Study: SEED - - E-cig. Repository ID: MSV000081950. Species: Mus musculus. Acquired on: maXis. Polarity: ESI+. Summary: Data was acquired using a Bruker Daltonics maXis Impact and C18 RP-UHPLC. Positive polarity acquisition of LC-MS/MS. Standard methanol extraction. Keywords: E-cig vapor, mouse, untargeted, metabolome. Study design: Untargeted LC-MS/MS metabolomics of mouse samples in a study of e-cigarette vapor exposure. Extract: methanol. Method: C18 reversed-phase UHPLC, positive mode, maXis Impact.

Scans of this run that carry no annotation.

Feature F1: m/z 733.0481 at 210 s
115.035, 17%; 130.999, 32%; 149.010, 14%; 167.019, 5%; 223.052, 4%; 377.014, 18%; 386.020, 4%; 602.013, 6%; 622.027, 51%; 623.031, 9%; 644.012, 100%; 645.015, 13%; 731.288, 4%.

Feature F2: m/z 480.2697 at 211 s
106.027, 43%; 107.031, 7%; 131.001, 8%; 137.073, 5%; 149.068, 76%; 150.069, 7%; 151.008, 4%; 156.102, 12%; 161.106, 9%; 169.015, 5%; 171.091, 5%; 173.104, 4%; 191.079, 100%; 192.082, 8%; 199.084, 4%; 263.089, 4%; 387.237, 5%; 423.180, 7%; 462.264, 6%; 477.209, 6%.

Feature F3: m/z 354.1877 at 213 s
106.028, 1%; 130.064, 1%; 131.000, 3%; 132.002, 1%; 149.008, 1%; 156.068, 1%; 168.973, 2%; 185.071, 1%; 223.044, 1%; 236.122, 1%; 237.100, 1%; 238.104, 1%; 263.117, 1%; 281.092, 2%; 296.146, 13%; 297.149, 2%; 339.131, 1%; 354.187, 100%.

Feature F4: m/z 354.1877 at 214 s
106.028, 4%; 131.000, 14%; 148.073, 3%; 149.007, 7%; 167.986, 3%; 168.976, 4%; 183.090, 3%; 223.044, 6%; 238.104, 4%; 241.094, 3%; 281.092, 5%; 296.145, 37%; 297.150, 7%; 327.131, 3%; 339.135, 2%; 354.187, 100%.

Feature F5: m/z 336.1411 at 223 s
130.999, 89%; 149.010, 51%; 151.005, 100%; 152.008, 4%; 159.090, 4%; 167.021, 10%; 169.017, 24%; 177.987, 4%; 223.049, 5%; 244.993, 14%; 263.005, 15%; 336.145, 6%.

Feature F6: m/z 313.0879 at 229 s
108.041, 26%; 130.999, 26%; 141.047, 5%; 149.008, 11%; 154.058, 18%; 155.071, 8%; 156.009, 30%; 156.075, 100%; 157.078, 16%; 173.056, 9%; 180.065, 24%; 181.062, 5%; 218.022, 10%; 221.033, 5%; 230.078, 7%; 245.101, 12%; 311.080, 33%.

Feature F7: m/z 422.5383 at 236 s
58.961, 5%; 82.980, 6%; 86.974, 4%; 98.974, 10%; 100.989, 4%; 112.989, 13%; 131.000, 100%; 132.004, 8%; 149.010, 51%; 167.022, 5%; 245.937, 4%; 289.940, 4%; 289.983, 3%; 290.985, 4%; 298.982, 4%; 318.995, 3%; 328.003, 4%; 331.951, 6%; 373.958, 6%; 377.019, 5%; 393.970, 8%; 395.967, 5%; 413.976, 7%; 415.973, 6%.

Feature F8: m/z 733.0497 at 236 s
115.035, 14%; 131.000, 21%; 149.011, 9%; 167.021, 3%; 377.016, 22%; 386.019, 2%; 397.027, 3%; 602.029, 4%; 622.030, 39%; 623.037, 6%; 641.005, 2%; 644.010, 100%; 645.011, 11%.

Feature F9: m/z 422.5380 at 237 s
82.978, 5%; 98.977, 4%; 100.991, 3%; 112.989, 14%; 119.001, 5%; 120.975, 3%; 131.000, 100%; 132.003, 4%; 134.991, 4%; 149.010, 42%; 167.022, 7%; 266.918, 4%; 289.940, 3%; 311.947, 4%; 331.943, 3%; 333.946, 4%; 351.958, 5%; 353.954, 3%; 393.970, 14%; 413.972, 7%; 415.970, 8%.

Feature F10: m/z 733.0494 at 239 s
112.989, 2%; 115.035, 6%; 130.999, 15%; 149.012, 7%; 377.015, 16%; 602.021, 5%; 622.031, 26%; 623.032, 8%; 644.010, 100%; 645.015, 9%.

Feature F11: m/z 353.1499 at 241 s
130.999, 40%; 149.010, 22%; 166.971, 11%; 168.974, 5%; 184.987, 10%; 223.049, 31%; 265.055, 5%; 280.085, 7%; 295.106, 100%; 296.106, 16%; 297.113, 4%; 353.149, 47%.

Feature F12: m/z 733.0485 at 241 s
115.035, 13%; 130.999, 15%; 149.009, 7%; 377.015, 24%; 602.022, 8%; 622.026, 46%; 623.031, 9%; 641.001, 4%; 644.010, 100%; 645.008, 13%.

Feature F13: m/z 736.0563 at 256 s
115.035, 11%; 130.999, 15%; 149.010, 5%; 377.015, 11%; 602.017, 4%; 622.028, 34%; 623.030, 5%; 624.021, 3%; 644.011, 100%; 645.015, 13%; 646.018, 3%.

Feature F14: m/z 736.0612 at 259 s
115.035, 14%; 130.998, 9%; 149.010, 6%; 167.023, 3%; 377.016, 9%; 602.024, 4%; 622.028, 25%; 623.037, 5%; 641.026, 2%; 644.010, 100%; 645.015, 17%; 646.021, 5%.

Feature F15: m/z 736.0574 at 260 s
115.035, 12%; 131.000, 14%; 132.004, 2%; 149.009, 5%; 377.016, 9%; 602.017, 3%; 622.032, 20%; 623.028, 4%; 641.014, 2%; 644.012, 100%; 645.013, 13%; 646.023, 2%.

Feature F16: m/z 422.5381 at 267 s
58.960, 4%; 98.974, 9%; 112.988, 12%; 131.000, 100%; 132.005, 5%; 134.992, 5%; 149.011, 52%; 167.021, 8%; 290.924, 5%; 291.945, 3%; 309.949, 4%; 331.950, 5%; 351.964, 4%; 353.958, 3%; 373.965, 4%; 377.016, 4%; 393.970, 8%; 413.973, 10%; 415.973, 7%.

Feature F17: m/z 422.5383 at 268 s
56.967, 3%; 58.961, 5%; 82.981, 5%; 98.973, 12%; 100.989, 4%; 112.990, 6%; 131.000, 100%; 132.003, 5%; 134.990, 4%; 149.010, 44%; 153.003, 4%; 167.019, 8%; 269.938, 4%; 311.949, 6%; 331.952, 6%; 373.960, 6%; 377.014, 3%; 393.970, 9%; 394.971, 3%; 415.967, 8%.

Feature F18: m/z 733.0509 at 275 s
115.034, 13%; 131.000, 18%; 149.010, 11%; 377.015, 18%; 577.276, 3%; 602.020, 4%; 622.028, 46%; 623.027, 6%; 644.010, 100%; 645.020, 8%.

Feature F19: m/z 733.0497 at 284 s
115.036, 18%; 130.998, 29%; 149.008, 10%; 151.002, 5%; 377.014, 12%; 386.019, 3%; 602.018, 6%; 622.028, 41%; 623.032, 7%; 644.011, 100%; 645.007, 14%.

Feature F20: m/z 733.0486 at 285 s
115.034, 12%; 131.000, 10%; 149.010, 6%; 377.016, 14%; 602.026, 5%; 622.030, 25%; 623.040, 6%; 644.010, 100%; 645.013, 9%.

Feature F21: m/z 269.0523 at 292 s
84.015, 6%; 93.018, 4%; 98.975, 4%; 107.044, 4%; 112.027, 9%; 112.989, 13%; 121.025, 4%; 130.999, 100%; 134.036, 5%; 135.080, 16%; 143.041, 21%; 149.010, 44%; 152.048, 33%; 156.050, 10%; 161.052, 39%; 165.055, 27%; 167.020, 4%; 170.061, 5%; 174.061, 39%; 177.005, 44%; 178.066, 4%; 179.103, 5%; 183.065, 5%; 187.067, 10%; 195.014, 9%; 213.089, 9%; 228.077, 4%; 241.039, 4%.

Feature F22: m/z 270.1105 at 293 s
84.014, 4%; 98.973, 6%; 100.990, 6%; 112.988, 11%; 131.000, 100%; 135.080, 4%; 143.046, 5%; 149.010, 69%; 152.047, 17%; 156.048, 6%; 161.054, 8%; 165.054, 5%; 167.020, 9%; 174.060, 8%; 177.003, 40%; 195.015, 9%.

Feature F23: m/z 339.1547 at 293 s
112.991, 7%; 130.999, 89%; 132.007, 4%; 149.010, 67%; 151.006, 100%; 167.023, 9%; 169.016, 26%; 244.991, 10%; 263.004, 20%.

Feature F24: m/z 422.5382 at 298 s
82.979, 4%; 98.973, 14%; 100.988, 5%; 112.989, 15%; 116.983, 4%; 131.000, 100%; 132.003, 5%; 149.010, 47%; 151.013, 5%; 167.022, 10%; 289.943, 5%; 291.931, 4%; 329.951, 3%; 331.952, 11%; 373.957, 4%; 377.017, 4%; 393.970, 12%; 413.974, 6%; 415.972, 6%.

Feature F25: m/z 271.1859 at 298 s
98.973, 9%; 112.988, 8%; 131.000, 100%; 132.003, 5%; 134.992, 5%; 149.009, 40%; 167.023, 10%; 177.006, 26%; 179.987, 7%; 195.016, 12%; 271.185, 9%.

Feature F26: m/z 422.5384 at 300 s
58.962, 6%; 98.974, 12%; 100.989, 4%; 112.989, 15%; 116.981, 4%; 130.999, 100%; 134.991, 3%; 135.079, 8%; 149.010, 34%; 150.016, 4%; 167.021, 6%; 179.104, 9%; 247.929, 4%; 287.947, 3%; 289.944, 5%; 308.990, 4%; 331.953, 4%; 351.960, 6%; 393.967, 13%; 413.976, 8%; 415.973, 4%.

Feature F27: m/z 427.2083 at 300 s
130.999, 13%; 134.991, 6%; 151.008, 8%; 244.992, 7%; 263.005, 5%; 312.944, 5%; 427.208, 100%.

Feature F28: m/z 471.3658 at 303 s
112.991, 2%; 131.001, 8%; 149.010, 7%; 151.009, 2%; 247.176, 100%; 248.180, 16%; 265.188, 6%; 266.191, 2%; 377.018, 2%.

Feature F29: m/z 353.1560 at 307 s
131.000, 16%; 149.011, 11%; 166.976, 9%; 167.021, 2%; 168.976, 2%; 184.989, 4%; 223.047, 12%; 259.023, 2%; 353.156, 100%.

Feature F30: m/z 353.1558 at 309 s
130.999, 62%; 149.010, 22%; 166.975, 26%; 167.020, 4%; 168.974, 7%; 184.986, 15%; 186.983, 5%; 202.997, 4%; 223.048, 33%; 259.022, 8%; 353.156, 100%.

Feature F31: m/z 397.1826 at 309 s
131.000, 10%; 149.012, 9%; 151.005, 16%; 244.990, 6%; 311.145, 5%; 397.182, 100%.

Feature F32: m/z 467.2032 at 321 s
112.990, 2%; 131.000, 9%; 149.013, 3%; 151.005, 2%; 377.017, 2%; 409.164, 18%; 410.163, 7%; 467.203, 100%.

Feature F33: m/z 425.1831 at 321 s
98.976, 9%; 100.971, 4%; 112.989, 12%; 131.000, 100%; 132.003, 4%; 134.994, 4%; 149.011, 60%; 151.006, 9%; 167.019, 9%; 212.913, 6%; 269.936, 7%; 287.952, 5%; 288.982, 4%; 290.928, 7%; 331.953, 12%; 333.947, 4%; 351.959, 6%; 373.965, 6%; 393.970, 17%; 413.977, 6%; 415.969, 10%.

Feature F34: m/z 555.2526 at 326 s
130.999, 5%; 352.864, 7%; 370.883, 28%; 388.892, 21%; 406.896, 5%; 497.213, 48%; 498.223, 8%; 555.257, 100%.

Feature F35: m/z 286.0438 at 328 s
88.074, 6%; 98.975, 8%; 100.991, 9%; 106.084, 57%; 131.000, 100%; 149.010, 42%; 151.006, 15%; 193.997, 29%; 212.003, 15%; 270.281, 6%.

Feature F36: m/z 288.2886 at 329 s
88.075, 20%; 106.084, 35%; 112.988, 4%; 130.999, 27%; 149.010, 16%; 151.006, 6%; 167.021, 7%; 193.995, 7%; 270.275, 4%; 288.287, 100%.

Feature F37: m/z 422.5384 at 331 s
98.974, 11%; 112.989, 14%; 125.990, 4%; 130.999, 100%; 132.002, 4%; 149.009, 55%; 151.007, 4%; 167.022, 5%; 223.046, 4%; 269.939, 5%; 287.942, 4%; 289.944, 4%; 290.930, 4%; 329.954, 4%; 351.955, 5%; 373.965, 4%; 377.022, 4%; 393.967, 5%; 413.977, 6%; 415.972, 8%.

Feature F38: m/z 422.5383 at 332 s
82.980, 5%; 98.975, 9%; 112.990, 12%; 130.999, 100%; 132.001, 5%; 149.010, 50%; 167.021, 9%; 267.944, 4%; 269.936, 5%; 274.932, 5%; 288.926, 4%; 289.947, 4%; 289.981, 4%; 290.926, 3%; 331.945, 7%; 351.956, 4%; 373.966, 4%; 376.258, 12%; 377.014, 5%; 393.969, 10%; 413.976, 6%; 415.976, 6%.

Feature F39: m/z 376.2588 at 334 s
125.068, 2%; 126.053, 2%; 130.998, 1%; 191.114, 1%; 208.143, 5%; 209.127, 14%; 210.116, 1%; 210.127, 1%; 218.126, 6%; 219.115, 2%; 260.148, 1%; 274.188, 1%; 275.174, 9%; 276.178, 1%; 292.201, 29%; 293.186, 14%; 294.188, 2%; 302.185, 28%; 303.189, 5%; 343.223, 1%; 358.249, 4%; 359.255, 1%; 376.258, 100%.

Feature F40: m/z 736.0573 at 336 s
115.034, 26%; 131.002, 15%; 149.009, 7%; 151.007, 5%; 184.070, 4%; 377.017, 14%; 621.972, 3%; 622.028, 24%; 623.026, 8%; 644.010, 100%; 645.014, 18%.

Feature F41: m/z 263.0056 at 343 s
100.991, 5%; 112.989, 9%; 130.999, 100%; 132.002, 6%; 132.998, 9%; 134.992, 17%; 149.011, 38%; 151.006, 8%; 153.002, 5%; 167.022, 6%; 168.972, 15%; 186.985, 8%; 223.046, 6%; 261.129, 4%.

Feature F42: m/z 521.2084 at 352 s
130.999, 6%; 149.010, 3%; 337.112, 3%; 355.123, 9%; 356.127, 2%; 373.136, 6%; 391.146, 8%; 392.148, 2%; 409.158, 3%; 429.162, 27%; 430.165, 4%; 447.173, 100%; 448.173, 16%; 449.174, 10%; 450.167, 2%; 465.180, 10%; 466.182, 3%.

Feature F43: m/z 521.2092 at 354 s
130.998, 2%; 167.020, 2%; 337.110, 7%; 338.118, 2%; 355.126, 9%; 373.134, 6%; 374.133, 2%; 391.145, 13%; 392.147, 2%; 429.160, 25%; 430.163, 7%; 431.149, 2%; 433.157, 2%; 447.172, 100%; 448.175, 27%; 449.170, 7%; 451.164, 2%; 465.182, 10%; 466.189, 3%; 470.192, 3%.

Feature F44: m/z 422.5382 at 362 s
82.979, 7%; 98.974, 8%; 100.988, 4%; 112.990, 16%; 125.988, 3%; 130.999, 100%; 132.006, 4%; 149.010, 47%; 151.004, 4%; 167.022, 13%; 223.046, 4%; 269.932, 6%; 292.919, 5%; 333.949, 5%; 351.966, 6%; 353.955, 4%; 373.953, 5%; 377.017, 6%; 393.972, 5%; 413.973, 7%; 415.974, 6%.

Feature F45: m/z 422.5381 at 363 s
56.967, 5%; 98.973, 8%; 100.989, 4%; 112.989, 17%; 120.976, 3%; 130.999, 100%; 149.010, 51%; 167.020, 9%; 223.050, 4%; 267.974, 3%; 291.933, 4%; 310.985, 4%; 331.947, 9%; 351.954, 6%; 393.973, 5%; 415.973, 4%.

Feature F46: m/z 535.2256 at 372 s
130.998, 3%; 149.011, 2%; 351.128, 4%; 369.139, 5%; 387.149, 6%; 405.159, 8%; 406.165, 2%; 407.161, 1%; 423.170, 2%; 443.177, 30%; 444.183, 6%; 445.176, 2%; 461.187, 100%; 462.192, 25%; 463.186, 8%; 464.182, 1%; 465.183, 1%; 479.198, 11%; 480.198, 2%; 481.207, 1%; 484.202, 2%.

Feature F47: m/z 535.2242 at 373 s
130.999, 3%; 149.010, 1%; 351.127, 4%; 352.128, 1%; 369.139, 6%; 387.151, 6%; 388.153, 1%; 405.162, 12%; 406.161, 1%; 415.162, 1%; 415.663, 1%; 423.171, 4%; 424.174, 1%; 443.176, 24%; 444.181, 6%; 445.173, 2%; 461.188, 100%; 462.191, 23%; 463.190, 6%; 464.190, 2%; 465.187, 1%; 479.199, 8%; 480.198, 2%; 481.201, 1%.

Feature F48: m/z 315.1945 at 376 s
129.069, 4%; 130.999, 16%; 131.084, 7%; 145.062, 5%; 147.081, 11%; 149.011, 9%; 149.059, 5%; 157.062, 8%; 171.078, 27%; 187.111, 100%; 188.113, 8%; 199.108, 15%; 213.126, 34%; 214.130, 8%; 227.142, 10%; 228.145, 5%; 232.103, 10%; 269.187, 6%; 315.194, 11%.

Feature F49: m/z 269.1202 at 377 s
98.973, 5%; 112.990, 17%; 131.001, 100%; 132.997, 5%; 149.010, 48%; 167.018, 7%; 177.005, 23%; 187.110, 20%; 188.115, 5%; 195.015, 7%; 213.129, 9%; 226.136, 5%.

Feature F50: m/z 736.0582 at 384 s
115.034, 8%; 131.001, 8%; 149.014, 4%; 184.072, 27%; 377.017, 4%; 622.031, 12%; 623.046, 4%; 644.010, 100%; 645.011, 15%.

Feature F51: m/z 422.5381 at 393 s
82.980, 6%; 98.973, 8%; 100.989, 6%; 112.990, 16%; 118.999, 5%; 131.000, 100%; 132.003, 5%; 134.994, 5%; 149.009, 62%; 167.021, 8%; 291.942, 4%; 329.956, 6%; 331.952, 10%; 333.949, 4%; 335.185, 5%; 373.973, 5%; 393.971, 10%; 413.972, 8%; 415.972, 5%.
